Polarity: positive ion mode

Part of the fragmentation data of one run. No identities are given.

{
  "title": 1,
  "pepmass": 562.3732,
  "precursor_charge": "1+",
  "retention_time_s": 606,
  "peak_mz": [86.096,104.107,132.102,178.107,562.374],
  "rel": [4,100,23,6,70]
}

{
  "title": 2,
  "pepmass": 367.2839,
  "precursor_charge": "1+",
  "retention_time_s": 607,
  "peak_mz": [81.070,83.049,93.070,95.085,99.117,105.070,107.085,109.101,119.085,121.101,123.080,131.085,133.101,143.085,145.101,147.117,149.096,157.101,159.117,161.132,171.117,173.132,175.148,179.143,183.117,185.132,187.148,189.127,197.133,215.144,275.201,301.252,313.252,331.263,349.275,352.181],
  "rel": [59,21,51,74,32,56,51,100,74,40,23,40,53,29,68,31,28,38,64,73,33,76,25,24,30,68,61,23,36,21,26,77,84,100,33,41]
}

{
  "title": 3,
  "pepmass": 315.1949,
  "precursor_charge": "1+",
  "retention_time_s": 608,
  "peak_mz": [81.070,93.070,95.085,105.070,107.085,109.101,119.085,121.101,133.101,135.081,143.085,145.101,147.080,157.101,159.081,159.117,161.096,171.117,173.096,173.133,187.112,195.117,197.132,199.112,213.128,223.112,227.143,229.195,241.123,255.138,255.174,265.158,269.190,283.169,297.184,315.195],
  "rel": [11,10,16,9,15,10,15,13,9,11,10,17,11,10,9,12,10,14,13,13,38,12,12,13,15,13,12,34,14,10,11,10,11,20,47,100]
}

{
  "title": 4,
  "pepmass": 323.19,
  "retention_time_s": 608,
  "peak_mz": [191.143,207.101,209.153,263.164,285.111,291.159,323.186],
  "rel": [3,11,3,87,2,100,18]
}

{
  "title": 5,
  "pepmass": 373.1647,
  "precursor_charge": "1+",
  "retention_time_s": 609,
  "peak_mz": [81.070,93.070,95.086,107.086,109.065,109.101,111.080,119.085,121.065,133.101,135.080,137.096,139.075,145.101,151.075,153.091,163.075,165.091,175.075,181.086,191.070,193.086,211.096,219.101,233.081,235.096,271.096,279.086,289.107,299.164,317.102,327.159,341.174,345.169,355.154,373.164],
  "rel": [2,3,2,3,3,3,6,2,3,3,5,3,4,2,2,13,7,10,3,16,21,8,8,2,3,7,3,2,3,4,5,4,2,9,20,100]
}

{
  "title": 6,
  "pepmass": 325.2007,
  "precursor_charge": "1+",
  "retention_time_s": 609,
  "peak_mz": [111.044,115.039,153.055,163.112,181.049,181.122,191.107,209.117,219.101,237.112,251.126,269.138,293.174,325.205],
  "rel": [5,4,9,2,8,3,8,100,4,98,2,17,12,3]
}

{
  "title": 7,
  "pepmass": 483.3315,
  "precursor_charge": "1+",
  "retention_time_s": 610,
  "peak_mz": [79.054,81.070,83.049,93.070,95.049,95.086,97.065,105.070,107.086,109.065,109.101,119.086,121.101,125.060,131.086,133.101,135.117,143.070,145.101,147.117,157.101,159.117,161.132,163.112,171.117,173.132,175.148,185.132,187.148,189.163,199.148,313.216,411.289,429.300,447.307,465.322],
  "rel": [25,34,43,24,16,44,21,19,43,16,30,30,32,100,23,32,49,52,31,28,18,25,17,18,20,28,23,17,17,24,19,18,25,36,44,58]
}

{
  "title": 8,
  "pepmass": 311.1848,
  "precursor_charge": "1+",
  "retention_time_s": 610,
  "peak_mz": [81.070,83.049,83.086,93.070,95.086,105.070,107.085,109.101,111.044,119.085,121.101,123.080,123.117,125.096,131.086,133.101,141.127,145.101,147.117,149.096,153.055,153.091,159.117,163.112,171.102,181.050,181.123,191.107,205.159,209.117,219.174,237.112,247.170,255.122,279.196,293.175],
  "rel": [13,4,4,3,7,3,8,3,6,3,4,3,31,41,3,3,100,5,3,3,8,7,4,3,3,4,3,7,10,94,3,81,12,15,11,7]
}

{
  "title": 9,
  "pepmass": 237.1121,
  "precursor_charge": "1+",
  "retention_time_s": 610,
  "peak_mz": [81.070,83.049,91.054,93.070,95.086,107.086,109.065,109.101,111.044,111.081,119.086,121.101,123.081,131.085,133.101,135.080,135.117,137.096,145.101,149.096,153.055,159.117,163.039,163.076,163.112,177.090,177.127,181.050,181.123,191.107,196.178,205.123,209.117,219.101,219.137,219.174],
  "rel": [32,18,19,29,32,37,19,22,24,16,23,44,22,18,20,17,26,16,45,34,45,45,17,16,36,31,52,39,21,56,19,38,100,25,34,22]
}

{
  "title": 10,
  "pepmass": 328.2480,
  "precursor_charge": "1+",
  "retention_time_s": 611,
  "peak_mz": [81.070,95.086,105.070,107.085,109.065,109.101,111.080,123.080,123.117,125.096,141.127,151.112,153.091,158.118,159.117,171.102,261.185,279.196],
  "rel": [5,5,3,4,3,3,4,2,18,29,100,3,7,3,3,7,4,9]
}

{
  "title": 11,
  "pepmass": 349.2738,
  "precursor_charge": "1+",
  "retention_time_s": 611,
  "peak_mz": [81.070,85.065,85.101,93.070,95.049,95.086,105.070,107.086,109.065,109.101,119.085,121.101,123.080,131.085,133.101,135.080,145.101,147.116,149.096,157.101,159.117,161.096,171.117,173.096,173.132,175.112,183.117,185.096,189.128,203.107,211.148,257.153,299.200,317.173,317.205,331.227],
  "rel": [66,38,60,40,37,82,61,79,48,100,54,60,39,48,67,44,61,47,45,53,57,37,45,51,70,44,42,41,43,45,42,41,39,57,54,40]
}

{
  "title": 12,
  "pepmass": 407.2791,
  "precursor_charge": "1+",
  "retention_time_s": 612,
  "peak_mz": [81.070,83.049,85.065,93.070,95.049,95.085,97.065,105.070,107.085,109.065,109.101,119.085,121.065,121.101,123.117,133.065,133.101,135.117,137.060,139.075,145.101,147.080,151.112,155.070,159.117,163.112,177.127,177.163,187.112,193.159,195.138,201.127,205.122,229.122,321.206,389.270],
  "rel": [28,47,9,27,38,20,8,14,21,23,100,11,8,26,26,10,11,22,14,8,20,10,25,22,27,8,11,8,11,45,9,9,13,9,15,21]
}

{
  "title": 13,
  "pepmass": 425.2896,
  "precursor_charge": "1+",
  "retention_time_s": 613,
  "peak_mz": [81.070,83.049,85.065,93.070,95.049,95.085,105.070,107.086,109.065,109.101,119.086,121.101,123.117,133.065,133.101,135.117,137.060,145.101,147.080,151.112,155.070,159.117,177.127,177.164,187.112,193.159,195.138,201.127,205.122,211.112,229.122,247.132,265.142,321.206,389.269,407.281],
  "rel": [21,41,9,24,35,21,12,17,21,100,13,20,20,10,13,21,13,18,10,21,48,28,15,9,14,39,14,10,14,9,14,10,11,59,68,19]
}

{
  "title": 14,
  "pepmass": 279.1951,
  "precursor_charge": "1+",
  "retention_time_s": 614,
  "peak_mz": [81.069,93.070,95.085,105.070,107.085,119.086,121.101,131.086,133.101,135.080,137.133,145.101,147.117,149.023,149.096,159.117,161.096,163.112,173.096,173.132,175.112,177.091,178.099,179.107,187.112,187.148,189.127,191.107,201.164,205.123,211.148,219.138,219.174,229.159,247.169,279.196],
  "rel": [3,3,4,3,4,4,4,6,5,3,3,15,3,3,5,15,4,6,4,5,3,3,3,5,5,6,10,7,17,3,9,3,51,29,100,10]
}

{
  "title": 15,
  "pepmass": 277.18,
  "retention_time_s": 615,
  "peak_mz": [81.070,93.070,95.085,105.070,107.085,109.064,109.101,119.085,121.101,133.101,137.060,143.085,145.101,147.044,147.117,157.101,159.117,161.096,165.055,171.117,175.112,179.106,185.133,189.091,193.122,199.149,203.107,203.143,217.123,217.158,221.117,235.169,245.153,259.168,277.180],
  "rel": [3,3,3,3,3,2,2,3,3,4,4,2,3,2,2,3,2,4,13,3,5,6,3,2,3,3,2,3,4,4,100,3,6,3,19]
}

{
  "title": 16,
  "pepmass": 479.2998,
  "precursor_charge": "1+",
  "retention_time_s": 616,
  "peak_mz": [81.070,83.049,85.065,93.070,95.049,95.085,105.070,107.085,109.065,109.101,119.085,121.101,123.117,133.065,133.101,135.080,135.117,145.065,145.101,147.080,151.075,151.112,159.117,187.112,193.159,201.127,205.122,211.112,229.122,247.132,285.185,303.194,393.227,447.271,461.290,479.302],
  "rel": [23,40,9,23,12,14,15,21,15,100,11,20,23,15,9,12,9,8,38,13,8,21,22,18,42,15,20,12,15,10,9,12,15,8,15,20]
}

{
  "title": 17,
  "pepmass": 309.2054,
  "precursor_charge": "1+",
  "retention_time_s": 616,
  "peak_mz": [83.086,85.028,87.044,115.039,119.085,121.101,133.101,137.060,137.096,147.117,161.096,165.055,175.112,179.106,193.122,203.106,221.117,249.185,253.143,277.179,309.206],
  "rel": [3,87,14,96,3,2,8,4,2,3,11,10,35,4,18,14,100,5,20,5,11]
}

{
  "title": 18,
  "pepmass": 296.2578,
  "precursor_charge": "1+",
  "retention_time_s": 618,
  "peak_mz": [79.054,81.070,83.086,91.054,93.070,95.086,97.065,97.101,99.081,107.086,109.101,111.080,119.086,121.101,123.117,131.086,133.101,134.104,135.117,137.132,147.116,149.133,153.128,159.117,161.132,163.112,173.132,187.147,233.227,243.211,247.169,251.239,261.222,264.169,279.199,279.232],
  "rel": [16,63,35,13,36,69,12,13,10,32,59,13,33,68,16,18,14,9,38,17,10,11,39,15,12,14,12,9,19,37,17,10,34,15,16,100]
}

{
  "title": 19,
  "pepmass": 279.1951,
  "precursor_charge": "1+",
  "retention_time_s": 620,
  "peak_mz": [81.070,93.070,95.085,105.070,107.085,109.065,109.101,111.081,119.086,121.101,123.080,131.085,133.101,135.117,145.101,147.117,149.023,149.096,159.117,163.113,173.096,173.132,177.091,177.127,191.106,201.164,205.123,219.139,219.174,229.158,247.169,261.185,261.220,279.195],
  "rel": [3,3,5,3,4,2,3,5,6,3,2,5,3,3,22,3,4,2,21,3,3,4,3,2,13,20,8,3,12,2,100,3,2,10]
}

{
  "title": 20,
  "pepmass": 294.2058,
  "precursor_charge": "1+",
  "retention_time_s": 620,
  "peak_mz": [161.096,165.055,175.112,179.107,203.107,221.117,277.179],
  "rel": [34,17,9,8,40,100,3]
}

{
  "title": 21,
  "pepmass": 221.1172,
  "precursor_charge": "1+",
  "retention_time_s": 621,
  "peak_mz": [83.086,105.070,107.085,119.085,121.065,133.101,137.060,147.081,147.117,151.075,156.969,161.096,161.131,165.055,175.112,179.107,193.122,203.107,221.117],
  "rel": [3,5,2,3,2,6,14,3,4,2,2,100,3,68,26,54,4,23,63]
}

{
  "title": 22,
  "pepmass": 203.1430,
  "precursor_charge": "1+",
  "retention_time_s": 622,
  "peak_mz": [119.085,143.085,145.101,155.085,156.093,157.101,159.117,161.096,161.132,170.109,185.132,203.143],
  "rel": [3,1,1,1,1,6,1,1,2,13,31,100]
}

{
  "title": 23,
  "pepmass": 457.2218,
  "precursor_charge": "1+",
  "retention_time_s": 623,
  "peak_mz": [95.085,107.085,175.075,177.054,193.086,281.081,299.091,299.162,309.075,309.148,317.102,327.087,327.159,337.143,345.098,355.154,365.139,373.164,383.149,401.159,411.216,439.211,447.347],
  "rel": [2,2,4,3,3,2,11,2,3,4,6,7,8,6,4,100,4,20,43,7,13,37,2]
}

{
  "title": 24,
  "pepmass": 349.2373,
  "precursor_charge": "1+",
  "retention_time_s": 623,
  "peak_mz": [81.070,83.049,91.054,93.070,95.049,95.086,105.070,107.086,109.065,109.101,119.086,121.101,123.117,131.085,133.101,135.080,135.117,137.096,143.085,145.101,147.080,151.112,157.101,159.117,161.096,163.112,171.117,179.107,189.091,207.101,225.111,263.163,317.174,317.211,331.228,349.236],
  "rel": [35,20,18,30,20,28,25,38,24,100,37,31,40,15,68,17,28,15,16,27,25,30,16,19,70,19,16,16,49,26,37,16,15,18,20,40]
}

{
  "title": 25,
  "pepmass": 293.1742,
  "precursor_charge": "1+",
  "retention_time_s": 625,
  "peak_mz": [107.085,111.044,111.080,125.060,135.044,139.039,145.101,149.096,149.132,153.055,163.039,163.112,173.096,177.091,181.049,181.122,191.107,195.102,209.117,219.102,237.112,251.128,293.174],
  "rel": [3,9,2,3,2,2,2,3,3,12,5,4,3,3,34,3,12,5,42,10,99,5,100]
}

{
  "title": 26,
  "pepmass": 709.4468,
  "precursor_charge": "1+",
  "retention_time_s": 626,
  "peak_mz": [93.070,95.085,105.070,107.086,109.101,119.086,121.101,123.080,133.101,143.085,145.101,147.081,151.075,157.101,159.116,165.091,169.101,171.117,183.117,193.101,203.143,207.117,207.138,209.132,219.117,221.133,221.154,233.132,246.140,261.162,327.209,353.226,545.366,611.513,617.384,709.451],
  "rel": [37,39,75,46,35,82,52,37,53,52,61,44,64,57,37,83,46,36,35,42,95,47,43,38,42,39,59,54,43,49,39,36,81,35,100,58]
}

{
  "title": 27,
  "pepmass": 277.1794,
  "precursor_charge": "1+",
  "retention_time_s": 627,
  "peak_mz": [159.117,161.096,179.107,219.138,221.117,235.169,236.173,277.180],
  "rel": [2,2,12,3,3,100,3,87]
}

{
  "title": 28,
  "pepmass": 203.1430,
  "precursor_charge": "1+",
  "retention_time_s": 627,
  "peak_mz": [95.086,105.070,107.085,119.085,133.065,133.101,142.078,143.085,145.101,147.117,155.085,156.093,157.101,159.117,160.088,161.096,161.132,170.109,175.075,175.111,185.098,185.132,203.143],
  "rel": [1,2,1,4,1,3,1,2,2,1,1,1,6,2,1,13,3,11,1,1,2,29,100]
}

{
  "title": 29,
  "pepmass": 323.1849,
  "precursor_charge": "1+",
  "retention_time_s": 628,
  "peak_mz": [81.070,85.065,87.044,91.054,93.070,95.086,105.070,107.086,109.101,111.081,115.039,119.085,121.065,121.101,133.101,135.081,135.117,137.096,145.101,147.081,147.117,149.096,151.112,153.091,157.101,159.117,161.096,161.132,179.107,209.153,249.147,279.194,291.159,291.195,305.175,305.248],
  "rel": [7,2,12,2,5,12,6,7,7,2,100,7,2,9,6,5,5,2,5,2,4,3,4,9,4,5,5,2,2,22,11,5,13,5,4,3]
}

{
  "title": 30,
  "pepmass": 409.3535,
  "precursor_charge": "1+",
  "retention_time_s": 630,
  "peak_mz": [93.070,95.085,107.085,109.101,111.044,111.080,119.085,121.101,125.059,133.101,145.101,149.096,153.054,163.039,163.111,181.049,181.122,191.107,196.169,209.117,214.191,219.102,237.112,265.179,293.174,409.355],
  "rel": [2,2,2,3,4,2,2,3,2,3,3,3,9,2,2,13,3,12,10,73,27,5,100,3,23,2]
}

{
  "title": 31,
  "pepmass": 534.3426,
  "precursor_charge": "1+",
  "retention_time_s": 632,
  "peak_mz": [83.086,95.085,121.101,137.096,139.112,153.091,163.075,163.112,173.096,179.107,181.122,191.107,219.174,225.148,229.158,249.112,265.142,305.174,313.179,333.169,341.175,359.185,361.238,369.242,387.253,389.232,397.237,415.248,433.259,443.245,443.315,447.347,453.301,471.310,499.306,517.316],
  "rel": [11,8,15,6,10,11,7,9,7,8,6,6,16,33,5,5,5,43,6,7,7,20,13,9,6,65,7,15,7,14,100,7,8,16,13,64]
}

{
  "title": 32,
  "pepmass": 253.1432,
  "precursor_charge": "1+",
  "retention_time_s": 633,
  "peak_mz": [81.070,83.086,95.085,105.070,107.085,109.065,109.101,115.039,119.085,121.101,123.117,125.096,133.101,137.060,147.117,151.112,157.102,161.096,165.055,165.127,169.101,171.117,175.112,179.142,193.122,209.132,211.149,221.117,221.153,235.133,253.143],
  "rel": [6,8,9,5,4,4,5,6,5,5,3,3,5,16,3,4,3,3,11,5,4,4,5,3,100,6,4,88,4,3,14]
}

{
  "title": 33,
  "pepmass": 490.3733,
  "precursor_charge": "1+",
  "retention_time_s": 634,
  "peak_mz": [86.096,104.107,132.102,490.373],
  "rel": [4,100,19,89]
}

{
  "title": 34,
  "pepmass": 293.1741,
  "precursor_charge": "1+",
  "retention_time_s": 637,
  "peak_mz": [81.070,93.070,95.086,101.060,105.070,107.085,109.065,109.101,119.086,121.101,123.080,129.055,133.101,145.101,151.112,159.117,161.133,173.132,181.049,191.106,201.164,204.115,209.117,219.138,233.153,233.192,237.112,243.174,261.148,261.182,275.200,293.175],
  "rel": [4,3,5,78,3,3,3,4,4,4,3,95,5,4,3,4,3,3,3,19,3,3,6,4,94,3,9,4,100,4,3,8]
}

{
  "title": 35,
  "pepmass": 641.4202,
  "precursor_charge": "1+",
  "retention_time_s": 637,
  "peak_mz": [81.070,93.070,95.086,105.070,107.086,109.101,119.086,121.101,125.096,131.086,133.101,137.096,143.085,145.101,147.081,149.096,151.075,157.101,159.117,163.112,165.091,169.101,171.117,173.133,183.117,185.132,195.116,197.133,203.143,207.138,209.133,215.143,221.154,223.148,549.357,641.428],
  "rel": [24,32,29,41,58,24,67,60,31,31,43,24,39,46,34,100,27,60,46,25,65,32,48,31,41,22,27,37,60,28,37,51,72,23,90,90]
}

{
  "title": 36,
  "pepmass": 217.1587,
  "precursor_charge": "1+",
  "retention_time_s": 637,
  "peak_mz": [80.948,105.070,119.085,131.085,133.101,143.086,145.101,147.080,147.116,156.093,157.101,159.117,161.096,170.109,171.117,173.133,175.112,175.148,184.125,199.148,217.159],
  "rel": [1,1,2,1,3,2,1,1,1,1,5,3,3,2,16,2,2,3,2,13,100]
}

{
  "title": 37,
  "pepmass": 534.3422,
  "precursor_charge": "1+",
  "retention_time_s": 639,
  "peak_mz": [83.086,95.085,121.101,137.096,139.112,145.101,153.091,173.096,181.122,201.163,219.174,225.148,229.159,257.154,305.174,313.179,319.190,333.169,341.175,359.185,359.256,361.238,369.242,387.253,389.232,397.237,415.248,425.305,433.258,443.244,443.315,447.346,453.300,471.310,499.305,517.316],
  "rel": [12,15,25,7,17,11,13,9,26,11,13,28,7,7,53,9,11,7,11,29,12,10,17,13,81,11,27,12,22,37,100,8,17,21,25,45]
}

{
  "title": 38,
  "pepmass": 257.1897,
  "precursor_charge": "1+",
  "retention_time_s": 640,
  "peak_mz": [81.070,93.070,95.085,105.070,107.085,109.101,119.086,121.101,123.080,125.096,131.085,133.101,135.117,137.096,145.101,147.117,157.101,159.081,159.117,161.132,162.140,171.117,173.097,173.132,183.117,184.124,185.132,187.112,187.148,197.132,199.148,201.127,215.179,229.195,239.179,257.190],
  "rel": [4,7,20,23,13,5,12,8,22,12,50,40,43,6,35,7,10,4,15,23,7,18,9,100,9,4,5,6,13,5,7,19,26,8,8,55]
}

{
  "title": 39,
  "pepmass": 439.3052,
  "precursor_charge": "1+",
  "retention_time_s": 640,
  "peak_mz": [81.070,83.049,85.065,93.070,95.049,95.086,105.070,107.086,109.065,109.101,119.086,121.101,123.117,133.102,135.080,135.117,137.060,137.132,141.091,145.101,147.116,151.112,157.101,159.117,161.132,163.112,169.086,169.101,177.164,183.117,187.111,193.158,195.137,219.138,228.204,229.123],
  "rel": [23,11,6,14,47,16,12,15,20,100,9,11,10,12,5,11,21,7,13,13,7,15,6,17,7,7,40,6,6,8,7,14,6,5,8,5]
}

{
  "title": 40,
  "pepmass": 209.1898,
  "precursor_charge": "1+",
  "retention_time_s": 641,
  "peak_mz": [79.054,81.070,83.049,83.086,85.101,93.070,95.085,97.065,97.101,107.085,109.101,111.044,111.080,113.096,121.101,123.117,125.060,125.096,135.117,139.111,149.096,149.132,153.054,153.127,163.111,167.143,181.123,191.106,191.179,209.190],
  "rel": [1,4,2,3,14,7,29,7,3,9,3,2,37,17,4,1,1,3,3,2,1,1,2,2,1,1,2,2,2,100]
}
